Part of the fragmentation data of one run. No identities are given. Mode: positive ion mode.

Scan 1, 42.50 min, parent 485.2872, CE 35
{"ions": [[313.2602,100],[449.2537,29],[465.9586,10],[466.9207,91]]}

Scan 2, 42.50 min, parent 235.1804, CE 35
{"ions": [[86.0453,100],[87.0516,6]]}

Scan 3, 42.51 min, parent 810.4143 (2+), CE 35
{"ions": [[308.2238,4],[665.9125,10],[666.5688,11],[680.1358,72],[681.0399,12],[722.7044,16],[723.5049,4],[728.2526,5],[736.3615,48],[737.0338,100],[788.2383,18],[789.0186,5],[793.2529,3],[793.9595,5],[801.8074,37],[802.5023,38],[994.3635,4],[995.3929,4],[1065.4758,10],[1066.5210,7],[1164.4919,21],[1165.5791,20],[1166.5510,6],[1221.4664,8],[1222.5896,9],[1223.7747,3]]}

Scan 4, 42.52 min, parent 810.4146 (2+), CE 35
{"ions": [[308.2056,4],[456.2321,4],[665.8156,12],[666.5870,16],[680.0619,80],[680.9159,13],[681.5167,3],[722.3565,12],[723.0809,12],[728.0055,6],[736.3671,100],[737.1115,86],[787.7993,12],[788.6375,17],[793.0792,11],[793.9659,7],[801.3688,5],[802.0844,16],[994.4214,6],[995.5633,3],[1065.4001,13],[1066.4856,7],[1164.4558,30],[1165.5068,18],[1166.4995,7],[1221.4316,11],[1222.4485,8],[1223.5970,4]]}

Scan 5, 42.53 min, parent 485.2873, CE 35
{"ions": [[313.2430,100],[449.2495,25],[466.3701,30],[467.0164,68]]}

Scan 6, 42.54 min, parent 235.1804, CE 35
{"ions": [[86.0355,100],[87.0231,7]]}

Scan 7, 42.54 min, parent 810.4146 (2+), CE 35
{"ions": [[666.2426,12],[666.9483,5],[679.8657,15],[680.5814,42],[722.3587,4],[723.1039,13],[736.9100,100],[737.9150,6],[788.2901,9],[788.9269,4],[793.6252,5],[801.8072,9],[802.5116,42],[995.4224,3],[1065.3445,4],[1066.4412,6],[1164.3857,9],[1165.4795,19],[1166.5505,6],[1222.5134,8],[1223.5723,4]]}

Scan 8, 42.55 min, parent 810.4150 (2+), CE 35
{"ions": [[308.2770,3],[666.1471,12],[679.8386,26],[680.4705,27],[681.4644,4],[722.6409,14],[736.5801,100],[737.5605,21],[788.0902,15],[789.0725,6],[793.1529,5],[794.0786,4],[801.7463,13],[802.5727,3],[994.4512,3],[1065.4348,7],[1066.5004,5],[1164.4587,18],[1165.5422,9],[1166.4492,4],[1221.4442,6],[1222.4858,4]]}

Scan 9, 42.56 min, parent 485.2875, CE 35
{"ions": [[313.2370,100],[449.2093,33],[465.9678,10],[466.9376,84]]}

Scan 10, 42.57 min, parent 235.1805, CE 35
{"ions": [[86.0197,100],[87.0918,7]]}

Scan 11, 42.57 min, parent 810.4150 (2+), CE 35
{"ions": [[665.8165,5],[666.4592,12],[679.8387,26],[680.4998,39],[722.7339,14],[723.6263,3],[736.6876,100],[737.5396,20],[788.1299,13],[789.0844,6],[793.9133,5],[802.0648,56],[803.0716,3],[994.3218,5],[995.3831,3],[1065.4698,9],[1066.4968,6],[1164.4209,15],[1165.4924,15],[1166.4756,6],[1221.4402,7],[1222.5254,9]]}

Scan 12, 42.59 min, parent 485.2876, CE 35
{"ions": [[313.2481,100],[449.2092,26],[466.1198,15],[466.9836,74]]}

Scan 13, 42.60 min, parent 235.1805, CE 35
{"ions": [[86.0409,100],[87.0878,6]]}

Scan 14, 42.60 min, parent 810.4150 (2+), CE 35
{"ions": [[308.1940,4],[666.2648,13],[680.1709,49],[681.0223,16],[722.9734,15],[736.3580,20],[737.0161,100],[788.2600,15],[788.9813,7],[793.7357,7],[802.2195,50],[802.9099,7],[994.5735,3],[1065.4629,6],[1066.5183,6],[1164.5181,13],[1165.5190,20],[1166.4493,5],[1221.5216,5],[1222.5571,8]]}

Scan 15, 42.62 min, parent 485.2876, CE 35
{"ions": [[313.3444,100],[449.2126,30],[465.9395,11],[466.8950,96]]}

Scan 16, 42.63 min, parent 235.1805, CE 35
{"ions": [[86.0527,100],[87.0646,7]]}

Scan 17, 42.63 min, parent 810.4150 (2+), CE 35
{"ions": [[665.8920,6],[666.5903,10],[680.1706,57],[680.9871,14],[722.7402,16],[723.5667,3],[728.0123,5],[736.2744,32],[737.0385,100],[738.0185,3],[788.2156,18],[788.9734,5],[793.9271,9],[801.7963,26],[802.4811,44],[994.4336,4],[995.4813,4],[1065.4121,7],[1066.4221,8],[1164.4321,14],[1165.4951,21],[1166.5027,6],[1221.4855,7],[1222.5193,8]]}

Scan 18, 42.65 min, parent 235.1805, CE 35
{"ions": [[86.0371,100],[87.1089,5]]}

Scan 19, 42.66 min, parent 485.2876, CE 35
{"ions": [[313.2245,100],[449.3168,31],[466.1918,17],[466.9495,80]]}

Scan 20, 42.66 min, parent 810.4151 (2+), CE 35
{"ions": [[666.0957,15],[679.5887,6],[680.1939,50],[680.9761,13],[722.6645,13],[736.6750,100],[737.3913,22],[787.7572,4],[788.5380,14],[793.5401,6],[801.8668,37],[802.4916,27],[994.3027,4],[995.3235,3],[1065.4564,8],[1066.4601,6],[1164.3865,16],[1165.4644,18],[1166.5481,7],[1221.5999,8],[1222.5533,7]]}

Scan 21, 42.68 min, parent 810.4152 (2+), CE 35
{"ions": [[308.2155,4],[665.8134,13],[666.4509,8],[667.1931,5],[679.8561,48],[680.5538,42],[681.4538,3],[722.2911,10],[723.1133,14],[728.1956,6],[736.3387,100],[737.1376,89],[788.0876,31],[789.1401,4],[793.1440,8],[793.9625,7],[801.7877,21],[994.3474,7],[995.4516,4],[1065.4355,11],[1066.4595,5],[1164.5056,31],[1165.4513,18],[1166.4751,6],[1221.4742,13],[1222.4971,7],[1223.4758,4]]}

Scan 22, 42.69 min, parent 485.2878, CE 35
{"ions": [[313.3222,100],[449.2972,33],[466.2603,11],[466.9729,89]]}

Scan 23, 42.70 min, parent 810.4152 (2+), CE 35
{"ions": [[666.2320,14],[666.9708,4],[679.8078,15],[680.5303,53],[722.6835,12],[723.5021,8],[728.1216,4],[736.7436,100],[737.5524,23],[788.3116,9],[789.0750,7],[794.0502,5],[802.2915,62],[994.4014,3],[995.3994,4],[1065.4321,6],[1066.4486,9],[1164.4344,12],[1165.5002,25],[1166.5132,6],[1221.3715,3],[1222.4438,11]]}

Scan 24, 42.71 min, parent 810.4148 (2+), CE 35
{"ions": [[666.0388,11],[666.9645,4],[680.0674,52],[681.0541,8],[722.6639,12],[723.6451,3],[736.5607,100],[737.5328,20],[787.7875,9],[788.5310,11],[793.2222,7],[794.0605,4],[801.9039,13],[994.4564,3],[1065.4318,8],[1066.4835,5],[1164.4545,18],[1165.4679,11],[1166.4979,4],[1221.4598,9],[1222.4983,5]]}

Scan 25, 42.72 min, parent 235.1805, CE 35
{"ions": [[86.0126,100],[87.0739,6]]}

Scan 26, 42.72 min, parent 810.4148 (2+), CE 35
{"ions": [[308.2073,4],[456.2363,4],[666.0664,22],[667.0979,4],[680.0918,80],[681.1414,16],[722.3707,10],[723.0922,13],[727.6800,4],[728.4926,5],[736.3362,78],[737.0001,100],[738.1016,12],[787.8080,13],[788.5806,16],[793.5393,10],[801.9050,45],[994.3992,7],[995.4329,4],[1065.3883,12],[1066.4753,7],[1164.4432,29],[1165.5300,20],[1166.5222,6],[1221.4584,11],[1222.5178,10]]}

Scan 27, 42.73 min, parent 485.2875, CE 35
{"ions": [[179.1341,4],[190.8568,4],[280.0688,7],[291.1187,4],[313.2752,91],[331.2227,41],[339.4128,7],[387.4571,4],[395.4402,3],[397.3402,7],[415.3911,5],[425.3628,6],[447.4485,5],[449.1667,41],[457.0058,6],[463.3315,9],[465.4715,8],[467.0246,100],[475.5434,5]]}

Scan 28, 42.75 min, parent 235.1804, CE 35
{"ions": [[86.0741,100],[87.0386,6]]}

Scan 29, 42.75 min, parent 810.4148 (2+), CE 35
{"ions": [[308.1677,4],[439.2563,3],[456.1898,3],[665.8853,13],[666.5729,11],[680.0456,75],[680.8704,15],[681.5960,6],[722.4227,11],[723.1891,17],[727.7310,4],[728.5186,4],[736.3975,100],[737.0483,96],[738.0496,9],[788.0712,28],[789.0245,7],[793.6125,10],[801.7659,39],[802.5685,10],[994.4094,6],[995.4604,5],[1065.4309,12],[1066.5776,8],[1164.4541,30],[1165.5194,20],[1166.4727,6],[1221.5068,12],[1222.5054,8],[1223.5184,3]]}

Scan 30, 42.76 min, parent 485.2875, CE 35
{"ions": [[179.0485,15],[275.2620,3],[313.2780,100],[331.2531,30],[332.1092,3],[349.2531,9],[365.2055,5],[403.2708,3],[429.2888,4],[438.4875,3],[443.4711,8],[448.4189,5],[449.2465,46],[466.4458,31],[467.1794,84],[470.6941,5],[476.0045,6]]}

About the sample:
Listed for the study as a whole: Jatropha curcas, blank sample
Acquired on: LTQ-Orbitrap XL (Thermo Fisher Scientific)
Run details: tissue: fruit; dev stage: stage 3; isolate: KDRI2022_SE15_JC0003
Title: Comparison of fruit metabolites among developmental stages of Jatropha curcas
